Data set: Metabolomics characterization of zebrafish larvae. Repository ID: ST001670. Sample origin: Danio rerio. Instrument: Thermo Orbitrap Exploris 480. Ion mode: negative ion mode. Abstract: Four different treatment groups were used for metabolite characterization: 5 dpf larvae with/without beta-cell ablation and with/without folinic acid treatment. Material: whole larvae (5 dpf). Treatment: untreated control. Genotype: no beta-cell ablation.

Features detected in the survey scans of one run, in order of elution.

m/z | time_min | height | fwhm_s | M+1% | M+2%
222.062 | 7.97 | 7.3e5 | 5 | 9 | -
179.056 | 7.97 | 7.3e5 | 6 | 7 | -
239.077 | 7.97 | 7.1e5 | 5 | 8 | -
156.997 | 7.97 | 2.1e5 | 22 | - | -
353.149 | 7.97 | 1.8e5 | 12 | - | -
413.170 | 7.97 | 1.5e5 | 6 | - | -
96.976 | 7.97 | 1.3e5 | 11 | - | -
94.981 | 7.97 | 1.1e5 | 41 | - | -
277.033 | 7.97 | 8.3e4 | 5 | - | -
270.003 | 7.97 | 6.8e4 | 59 | - | -
897.367 | 7.97 | 6.3e4 | 6 | 160 | -
898.872 | 7.98 | 3.9e5 | 5 | 159 | -
274.141 | 7.98 | 3.2e5 | 6 | - | -
898.370 | 7.98 | 2.2e5 | 6 | - | -
365.051 | 7.98 | 1.1e5 | 32 | - | -
85.004 | 7.99 | 6.1e5 | 8 | 3 | -
83.025 | 7.99 | 9.3e4 | 29 | - | -
252.039 | 8.01 | 2.2e5 | 17 | - | -
288.169 | 8.01 | 1.9e5 | 6 | - | -
119.035 | 8.02 | 2.7e5 | 3 | - | -
288.131 | 8.02 | 1.8e5 | 5 | - | -
842.784 | 8.02 | 6.3e4 | 3 | 68 | -
260.125 | 8.04 | 6.4e5 | 5 | 11 | -
286.189 | 8.04 | 7.5e4 | 10 | - | -
252.988 | 8.04 | 7.0e4 | 45 | - | -
485.161 | 8.06 | 7.9e4 | 8 | - | -
141.017 | 8.09 | 5.5e5 | 17 | - | -
236.065 | 8.11 | 6.4e4 | 14 | - | -
222.135 | 8.12 | 3.1e5 | 10 | - | -
239.115 | 8.12 | 1.4e5 | 5 | - | -
258.182 | 8.12 | 1.3e5 | 15 | 18 | -
228.144 | 8.12 | 7.4e4 | 6 | - | -
266.088 | 8.12 | 7.1e4 | 8 | 20 | -
179.038 | 8.13 | 1.8e5 | 99 | - | -
208.119 | 8.13 | 1.2e5 | 10 | 13 | -
124.002 | 8.14 | 2.4e5 | 3 | - | -
127.001 | 8.15 | 2.5e5 | 6 | - | -
205.119 | 8.15 | 1.5e5 | 10 | - | -
188.104 | 8.15 | 8.6e4 | 9 | - | -
309.132 | 8.16 | 8.8e4 | 26 | - | -
120.032 | 8.19 | 2.4e5 | 7 | - | -
85.004 | 8.20 | 6.4e5 | 15 | - | -
156.001 | 8.20 | 6.8e4 | 92 | - | -
195.051 | 8.21 | 5.3e5 | 51 | 7 | -
244.093 | 8.21 | 3.7e5 | 7 | - | -
112.986 | 8.21 | 2.2e5 | 8 | - | -
267.079 | 8.21 | 1.4e5 | 7 | - | -
243.042 | 8.21 | 1.2e5 | 8 | 12 | -
247.093 | 8.21 | 9.0e4 | 6 | - | -
343.074 | 8.21 | 7.9e4 | 6 | - | -
235.076 | 8.21 | 7.0e4 | 8 | - | -
243.090 | 8.21 | 6.9e4 | 6 | - | -
126.965 | 8.22 | 2.7e5 | 67 | - | -
106.041 | 8.22 | 1.5e5 | 5 | - | -
197.102 | 8.23 | 4.5e5 | 6 | - | -
120.032 | 8.23 | 2.2e5 | 4 | - | -
220.088 | 8.23 | 2.1e5 | 6 | - | -
296.083 | 8.23 | 1.3e5 | 6 | - | -
196.099 | 8.23 | 8.4e4 | 6 | - | -
319.037 | 8.23 | 8.0e4 | 8 | - | -
116.929 | 8.24 | 1.7e5 | 22 | - | -
197.109 | 8.24 | 7.0e4 | 6 | - | -
89.024 | 8.27 | 1.3e5 | 17 | - | -
112.986 | 8.28 | 2.0e5 | 4 | - | -
88.004 | 8.29 | 1.4e5 | 8 | - | -
194.906 | 8.34 | 5.4e5 | 12 | - | -
124.002 | 8.35 | 3.1e5 | 13 | - | -
120.032 | 8.35 | 2.0e5 | 8 | - | -
83.025 | 8.35 | 1.8e5 | 33 | - | -
178.973 | 8.35 | 1.3e5 | 63 | - | -
689.295 | 8.35 | 8.6e4 | 6 | - | -
195.906 | 8.35 | 8.3e4 | 12 | - | -
116.929 | 8.36 | 2.1e5 | 31 | - | -
119.035 | 8.37 | 2.9e5 | 12 | - | -
112.986 | 8.37 | 2.1e5 | 7 | - | -
88.004 | 8.37 | 1.5e5 | 3 | - | -
103.015 | 8.39 | 1.2e5 | 18 | - | -
78.959 | 8.41 | 1.8e5 | 10 | - | -
88.004 | 8.44 | 1.6e5 | 19 | - | -
120.032 | 8.46 | 1.8e5 | 7 | - | -
98.025 | 8.47 | 8.3e4 | 10 | - | -
274.152 | 8.50 | 6.2e4 | 7 | - | -
124.002 | 8.51 | 3.7e5 | 14 | 5 | -
196.994 | 8.51 | 1.1e5 | 42 | - | -
232.925 | 8.52 | 8.5e4 | 43 | - | -
103.015 | 8.53 | 1.3e5 | 19 | - | -
120.032 | 8.55 | 1.9e5 | 4 | - | -
166.984 | 8.58 | 7.7e4 | 76 | - | -
83.025 | 8.59 | 2.6e5 | 15 | - | -
106.041 | 8.59 | 1.4e5 | 8 | - | -
246.146 | 8.62 | 7.0e4 | 7 | - | -
680.290 | 8.63 | 1.0e5 | 7 | 13 | -
124.002 | 8.64 | 3.4e5 | 9 | - | -
109.986 | 8.64 | 8.0e4 | 57 | - | -
180.088 | 8.64 | 7.0e4 | 7 | - | -
679.788 | 8.64 | 6.4e4 | 8 | - | -
112.986 | 8.66 | 2.2e5 | 9 | - | -
764.326 | 8.66 | 1.4e5 | 7 | - | -
120.032 | 8.68 | 2.3e5 | 21 | - | -
763.824 | 8.68 | 9.1e4 | 7 | - | -
848.362 | 8.75 | 6.6e4 | 7 | 14 | -
124.002 | 8.76 | 3.4e5 | 3 | - | -
119.035 | 8.76 | 2.6e5 | 21 | - | -
75.009 | 8.76 | 1.4e5 | 34 | - | -
154.947 | 8.76 | 6.4e4 | 48 | - | -
99.006 | 8.76 | 6.0e4 | 20 | - | -
112.986 | 8.79 | 2.1e5 | 7 | - | -
112.986 | 8.85 | 2.4e5 | 13 | - | -
93.009 | 8.85 | 2.0e5 | 10 | - | -
121.030 | 8.86 | 2.5e5 | 34 | 8 | -
101.024 | 8.86 | 1.4e5 | 30 | - | -
88.004 | 8.88 | 1.6e5 | 29 | - | -
85.004 | 8.91 | 4.0e5 | 7 | - | -
172.958 | 8.93 | 4.6e5 | 50 | - | -
232.979 | 8.93 | 9.5e4 | 48 | - | -
124.002 | 8.94 | 3.2e5 | 12 | - | -
116.929 | 8.94 | 2.2e5 | 13 | - | -
240.871 | 8.94 | 8.8e4 | 30 | - | -
94.981 | 8.95 | 9.9e4 | 10 | - | -
272.883 | 8.95 | 8.0e4 | 14 | - | -
236.953 | 8.95 | 7.0e4 | 14 | - | -
216.135 | 9.00 | 6.5e4 | 6 | - | -
127.001 | 9.03 | 4.3e5 | 53 | - | -
134.047 | 9.03 | 1.5e5 | 4 | - | -
194.947 | 9.04 | 2.7e5 | 10 | - | -
187.001 | 9.04 | 1.3e5 | 9 | - | -
221.031 | 9.04 | 6.2e4 | 3 | - | -
180.931 | 9.05 | 8.3e4 | 7 | - | -
252.039 | 9.06 | 9.7e4 | 20 | - | -
224.978 | 9.06 | 7.2e4 | 10 | - | -
83.025 | 9.08 | 4.6e5 | 3 | - | -
98.025 | 9.08 | 1.6e5 | 9 | - | -
109.041 | 9.08 | 1.5e5 | 3 | - | -
106.041 | 9.08 | 1.4e5 | 7 | - | -
102.020 | 9.08 | 1.4e5 | 30 | - | -
95.025 | 9.08 | 1.3e5 | 36 | - | -
292.924 | 9.08 | 1.0e5 | 15 | - | -
150.067 | 9.08 | 6.3e4 | 8 | - | -
293.919 | 9.08 | 6.0e4 | 18 | - | -
103.015 | 9.09 | 1.7e5 | 51 | - | -
118.016 | 9.09 | 7.3e4 | 6 | - | -
408.911 | 9.12 | 6.9e5 | 13 | - | -
454.918 | 9.12 | 5.5e5 | 9 | - | -
506.888 | 9.12 | 4.0e5 | 12 | 16 | 40
532.925 | 9.12 | 2.6e5 | 6 | - | -
784.787 | 9.12 | 2.1e5 | 12 | - | -
410.909 | 9.12 | 2.0e5 | 12 | - | -
452.902 | 9.12 | 1.6e5 | 7 | - | -
630.902 | 9.12 | 1.5e5 | 6 | - | -
747.854 | 9.12 | 1.4e5 | 9 | - | -
492.873 | 9.12 | 1.4e5 | 16 | - | -
672.796 | 9.12 | 1.2e5 | 8 | - | -
811.798 | 9.12 | 9.4e4 | 9 | - | -
715.820 | 9.12 | 9.3e4 | 3 | - | -
97.978 | 9.12 | 6.7e4 | 7 | - | -
632.897 | 9.12 | 6.1e4 | 10 | - | -
321.914 | 9.13 | 5.6e5 | 12 | - | -
237.953 | 9.13 | 5.6e5 | 11 | - | -
356.940 | 9.13 | 4.4e5 | 9 | - | -
419.891 | 9.13 | 4.2e5 | 9 | - | -
122.960 | 9.13 | 4.1e5 | 13 | - | -
618.844 | 9.13 | 3.2e5 | 9 | 32 | -
522.866 | 9.13 | 2.0e5 | 10 | - | -
882.764 | 9.13 | 1.8e5 | 5 | 23 | -
330.880 | 9.13 | 1.6e5 | 20 | - | -
786.787 | 9.13 | 1.3e5 | 12 | - | -
428.857 | 9.13 | 1.2e5 | 9 | - | -
239.951 | 9.13 | 1.1e5 | 10 | - | -
814.799 | 9.13 | 1.0e5 | 9 | - | -
718.820 | 9.13 | 8.5e4 | 11 | - | -
617.843 | 9.13 | 8.2e4 | 5 | - | -
325.908 | 9.13 | 8.0e4 | 12 | - | -
616.885 | 9.13 | 7.1e4 | 6 | - | -
223.937 | 9.13 | 6.9e4 | 14 | - | -
258.964 | 9.13 | 6.7e4 | 11 | - | -
166.987 | 9.13 | 6.6e4 | 14 | - | -
127.958 | 9.13 | 6.3e4 | 14 | - | -
119.035 | 9.14 | 4.3e5 | 16 | - | -
226.937 | 9.14 | 2.0e5 | 14 | - | -
158.970 | 9.14 | 1.1e5 | 6 | - | -
126.955 | 9.14 | 9.9e4 | 15 | - | -
145.969 | 9.14 | 9.2e4 | 9 | - | -
604.830 | 9.14 | 7.3e4 | 14 | - | -
88.237 | 9.14 | 7.1e4 | 4 | - | -
730.837 | 9.15 | 6.8e5 | 9 | 27 | 51
842.829 | 9.15 | 6.7e5 | 7 | 27 | 64
629.860 | 9.15 | 5.6e5 | 9 | 15 | 39
310.934 | 9.15 | 5.4e5 | 18 | 12 | -
552.897 | 9.15 | 5.0e5 | 9 | 11 | -
686.811 | 9.15 | 3.4e5 | 12 | - | -
650.875 | 9.15 | 3.4e5 | 9 | 27 | -
828.814 | 9.15 | 3.2e5 | 9 | 39 | 61
517.868 | 9.15 | 2.8e5 | 7 | - | -
748.850 | 9.15 | 2.2e5 | 9 | - | -
440.902 | 9.15 | 1.8e5 | 12 | - | -
588.834 | 9.15 | 1.8e5 | 5 | - | -
825.816 | 9.15 | 1.7e5 | 9 | 31 | 88
688.810 | 9.15 | 1.5e5 | 12 | - | -
323.912 | 9.15 | 1.4e5 | 10 | - | -
538.880 | 9.15 | 1.4e5 | 5 | - | -
770.772 | 9.15 | 1.3e5 | 13 | - | -
318.914 | 9.15 | 1.3e5 | 10 | - | -
846.825 | 9.15 | 1.2e5 | 5 | - | -
71.876 | 9.15 | 1.2e5 | 7 | - | -
604.865 | 9.15 | 1.1e5 | 12 | - | -
713.821 | 9.15 | 9.4e4 | 9 | - | -
734.834 | 9.15 | 9.3e4 | 5 | - | -
455.922 | 9.15 | 8.8e4 | 5 | - | -
342.925 | 9.15 | 8.7e4 | 15 | - | -
785.790 | 9.15 | 8.6e4 | 8 | - | -
526.833 | 9.15 | 8.1e4 | 16 | - | -
409.915 | 9.15 | 8.0e4 | 6 | - | -
519.866 | 9.15 | 7.7e4 | 11 | - | -
772.771 | 9.15 | 6.7e4 | 14 | - | -
868.749 | 9.15 | 6.7e4 | 13 | - | -
212.957 | 9.15 | 6.7e4 | 16 | - | -
454.899 | 9.15 | 6.6e4 | 15 | - | -
816.797 | 9.15 | 6.4e4 | 9 | - | -
396.894 | 9.15 | 6.3e4 | 17 | - | -
434.948 | 9.16 | 4.8e5 | 14 | - | -
727.838 | 9.16 | 2.7e5 | 9 | 29 | 52
615.845 | 9.16 | 1.7e5 | 9 | - | -
421.889 | 9.16 | 1.3e5 | 10 | - | -
884.761 | 9.16 | 1.0e5 | 6 | - | -
391.896 | 9.16 | 6.6e4 | 11 | - | -
396.971 | 9.16 | 6.5e4 | 14 | - | -
341.931 | 9.17 | 9.7e4 | 13 | - | -
728.878 | 9.17 | 7.8e4 | 14 | - | -
121.016 | 9.18 | 8.1e4 | 17 | - | -
156.972 | 9.18 | 7.6e4 | 5 | - | -
339.924 | 9.20 | 2.5e5 | 12 | - | -
93.021 | 9.20 | 1.3e5 | 5 | - | -
241.948 | 9.20 | 1.1e5 | 12 | - | -
156.941 | 9.20 | 1.1e5 | 12 | - | -
606.862 | 9.20 | 8.3e4 | 9 | - | -
157.045 | 9.20 | 7.5e4 | 5 | - | -
157.007 | 9.20 | 7.3e4 | 9 | - | -
436.926 | 9.20 | 6.5e4 | 4 | - | -
157.013 | 9.20 | 6.4e4 | 4 | - | -
520.868 | 9.21 | 5.4e5 | 12 | 23 | -
129.955 | 9.21 | 2.8e5 | 7 | - | -
424.889 | 9.21 | 2.3e5 | 12 | - | -
326.912 | 9.21 | 2.3e5 | 12 | - | -
310.898 | 9.21 | 1.9e5 | 4 | - | -
716.822 | 9.21 | 1.9e5 | 9 | 40 | -
620.844 | 9.21 | 1.7e5 | 9 | - | -
408.875 | 9.21 | 1.6e5 | 14 | - | -
506.852 | 9.21 | 9.9e4 | 12 | - | -
145.969 | 9.21 | 9.9e4 | 7 | - | -
423.886 | 9.21 | 8.9e4 | 10 | - | -
643.089 | 9.21 | 7.6e4 | 49 | - | -
518.910 | 9.22 | 1.2e5 | 9 | - | -
636.858 | 9.22 | 1.2e5 | 4 | - | -
130.958 | 9.22 | 9.6e4 | 18 | - | -
687.813 | 9.22 | 7.5e4 | 11 | - | -
390.901 | 9.22 | 6.7e4 | 19 | - | -
201.017 | 9.23 | 4.5e5 | 22 | - | -
394.896 | 9.23 | 1.9e5 | 18 | - | -
114.980 | 9.23 | 1.3e5 | 14 | - | -
733.838 | 9.23 | 8.5e4 | 11 | - | -
93.009 | 9.24 | 1.9e5 | 10 | - | -
674.794 | 9.24 | 8.9e4 | 16 | - | -
296.919 | 9.26 | 1.7e5 | 20 | - | -
117.046 | 9.26 | 1.2e5 | 52 | - | -
312.933 | 9.26 | 1.1e5 | 17 | - | -
574.818 | 9.26 | 7.9e4 | 16 | - | -
217.066 | 9.26 | 6.8e4 | 25 | - | -
494.871 | 9.26 | 6.6e4 | 13 | - | -
156.943 | 9.26 | 6.6e4 | 6 | - | -
380.880 | 9.26 | 6.0e4 | 19 | - | -
118.016 | 9.29 | 8.1e4 | 6 | - | -
112.015 | 9.30 | 5.9e4 | 16 | - | -
147.019 | 9.32 | 1.2e5 | 43 | - | -
294.903 | 9.32 | 8.2e4 | 14 | - | -
120.032 | 9.37 | 3.0e5 | 27 | - | -
126.965 | 9.37 | 3.0e5 | 134 | - | -
96.970 | 9.38 | 4.3e5 | 4 | - | -
112.986 | 9.38 | 2.9e5 | 3 | - | -
420.932 | 9.38 | 2.0e5 | 5 | - | -
392.938 | 9.38 | 1.3e5 | 3 | - | -
85.004 | 9.39 | 5.5e5 | 5 | - | -
109.986 | 9.39 | 2.8e5 | 2 | - | -
294.961 | 9.39 | 1.2e5 | 5 | - | -
308.940 | 9.39 | 8.0e4 | 5 | - | -
322.955 | 9.40 | 3.9e5 | 5 | - | -
224.978 | 9.40 | 3.4e5 | 10 | - | -
221.031 | 9.40 | 1.4e5 | 5 | - | -
516.951 | 9.40 | 1.2e5 | 5 | - | -
502.936 | 9.40 | 8.7e4 | 3 | - | -
240.992 | 9.40 | 8.0e4 | 12 | - | -
319.956 | 9.40 | 7.6e4 | 5 | - | -
474.941 | 9.40 | 6.6e4 | 4 | - | -
418.974 | 9.41 | 4.7e5 | 7 | 12 | 17
404.958 | 9.41 | 2.8e5 | 7 | 8 | 19
390.943 | 9.41 | 8.3e4 | 4 | - | -
376.963 | 9.42 | 9.7e4 | 4 | - | -
500.977 | 9.43 | 3.7e5 | 5 | 10 | 11
360.989 | 9.43 | 2.5e5 | 5 | - | -
278.987 | 9.43 | 1.7e5 | 10 | - | -
486.962 | 9.43 | 1.7e5 | 5 | - | -
568.964 | 9.43 | 1.6e5 | 3 | - | -
322.994 | 9.43 | 1.6e5 | 9 | - | -
292.966 | 9.43 | 1.5e5 | 12 | - | -
664.983 | 9.43 | 1.2e5 | 5 | - | -
346.974 | 9.43 | 1.1e5 | 7 | - | -
239.997 | 9.43 | 9.8e4 | 5 | - | -
264.971 | 9.43 | 8.2e4 | 5 | - | -
650.968 | 9.43 | 7.1e4 | 7 | - | -
298.932 | 9.43 | 7.0e4 | 3 | - | -
308.980 | 9.43 | 6.0e4 | 10 | - | -
582.980 | 9.45 | 1.9e5 | 5 | - | -
374.969 | 9.45 | 1.7e5 | 12 | - | -
458.967 | 9.45 | 6.4e4 | 8 | - | -
113.981 | 9.46 | 1.9e5 | 13 | - | -
127.997 | 9.47 | 7.3e5 | 5 | - | -
110.981 | 9.47 | 1.1e5 | 11 | - | -
129.006 | 9.47 | 7.6e4 | 10 | - | -
388.984 | 9.48 | 7.5e5 | 10 | 9 | -
470.987 | 9.48 | 5.3e5 | 9 | 12 | -
537.017 | 9.48 | 5.0e5 | 8 | - | -
206.005 | 9.48 | 5.0e5 | 9 | 6 | -
567.006 | 9.48 | 4.8e5 | 7 | 16 | -
345.016 | 9.48 | 4.0e5 | 8 | 8 | -
263.013 | 9.48 | 3.5e5 | 10 | - | -
633.035 | 9.48 | 3.5e5 | 5 | 18 | -
181.009 | 9.48 | 3.5e5 | 12 | - | -
552.991 | 9.48 | 3.3e5 | 7 | 19 | 10
288.008 | 9.48 | 3.1e5 | 9 | - | -
619.020 | 9.48 | 2.7e5 | 6 | - | -
649.009 | 9.48 | 2.5e5 | 6 | 27 | -
634.993 | 9.48 | 2.0e5 | 8 | 21 | -
427.019 | 9.48 | 1.7e5 | 8 | - | -
523.001 | 9.48 | 1.7e5 | 8 | - | -
715.039 | 9.48 | 1.6e5 | 6 | - | -
442.992 | 9.48 | 1.5e5 | 7 | - | -
370.011 | 9.48 | 1.5e5 | 7 | - | -
282.958 | 9.48 | 1.5e5 | 10 | - | -
701.023 | 9.48 | 1.4e5 | 6 | - | -
731.013 | 9.48 | 1.3e5 | 6 | - | -
538.975 | 9.48 | 1.2e5 | 9 | - | -
349.049 | 9.48 | 1.1e5 | 11 | - | -
303.982 | 9.48 | 1.1e5 | 11 | - | -
509.022 | 9.48 | 1.0e5 | 8 | - | -
385.985 | 9.48 | 9.8e4 | 8 | - | -
166.994 | 9.48 | 9.5e4 | 12 | - | -
410.987 | 9.48 | 9.4e4 | 9 | - | -
524.996 | 9.48 | 8.5e4 | 5 | - | -
574.993 | 9.48 | 7.9e4 | 7 | - | -
428.977 | 9.48 | 7.7e4 | 9 | - | -
590.967 | 9.48 | 7.7e4 | 4 | - | -
452.014 | 9.48 | 6.8e4 | 5 | - | -
396.971 | 9.48 | 6.4e4 | 3 | - | -
508.964 | 9.48 | 6.2e4 | 10 | - | -
467.988 | 9.48 | 6.2e4 | 6 | - | -
672.970 | 9.48 | 6.2e4 | 8 | - | -
276.992 | 9.49 | 6.6e5 | 9 | 9 | -
358.995 | 9.49 | 5.2e5 | 9 | 9 | -
85.004 | 9.49 | 5.2e5 | 5 | - | -
440.998 | 9.49 | 2.9e5 | 8 | - | -
194.989 | 9.49 | 2.8e5 | 11 | - | -
456.972 | 9.49 | 1.3e5 | 11 | - | -
331.000 | 9.49 | 1.3e5 | 9 | - | -
248.997 | 9.49 | 1.1e5 | 11 | - | -
492.991 | 9.49 | 1.0e5 | 7 | - | -
716.997 | 9.49 | 8.4e4 | 8 | - | -
413.003 | 9.49 | 8.2e4 | 7 | - | -
168.028 | 9.49 | 7.9e4 | 14 | - | -
364.961 | 9.49 | 6.8e4 | 12 | - | -
273.992 | 9.49 | 6.7e4 | 9 | - | -
658.955 | 9.49 | 6.5e4 | 9 | - | -
426.982 | 9.49 | 6.1e4 | 9 | - | -
210.000 | 9.50 | 1.3e5 | 9 | - | -
344.979 | 9.50 | 9.4e4 | 9 | - | -
127.997 | 9.51 | 6.9e5 | 6 | - | -
106.986 | 9.52 | 3.3e5 | 12 | - | -
128.005 | 9.52 | 2.6e5 | 14 | - | -
141.011 | 9.52 | 1.9e5 | 7 | 18 | -
267.046 | 9.52 | 1.3e5 | 12 | - | -
605.004 | 9.52 | 1.1e5 | 6 | - | -
538.020 | 9.52 | 9.1e4 | 7 | - | -
292.002 | 9.52 | 9.0e4 | 8 | - | -
262.976 | 9.52 | 7.8e4 | 12 | - | -
431.052 | 9.52 | 7.8e4 | 9 | - | -
141.026 | 9.52 | 7.4e4 | 12 | - | -
471.034 | 9.52 | 6.4e4 | 7 | - | -
124.008 | 9.52 | 6.0e4 | 3 | - | -
119.035 | 9.55 | 3.2e5 | 4 | - | -
236.065 | 9.55 | 9.5e4 | 15 | - | -
299.006 | 9.55 | 6.0e4 | 19 | - | -
185.043 | 9.56 | 5.8e5 | 14 | - | -
260.976 | 9.56 | 1.2e5 | 13 | - | -
96.970 | 9.59 | 4.8e5 | 13 | - | -
99.006 | 9.59 | 3.7e5 | 14 | - | -
171.027 | 9.59 | 3.0e5 | 8 | - | -
178.973 | 9.59 | 2.0e5 | 19 | - | -
221.031 | 9.59 | 1.6e5 | 4 | - | -
165.022 | 9.59 | 5.9e4 | 10 | - | -
85.004 | 9.60 | 6.7e5 | 4 | 3 | -
121.030 | 9.60 | 3.0e5 | 29 | - | -
83.025 | 9.60 | 2.6e5 | 8 | - | -
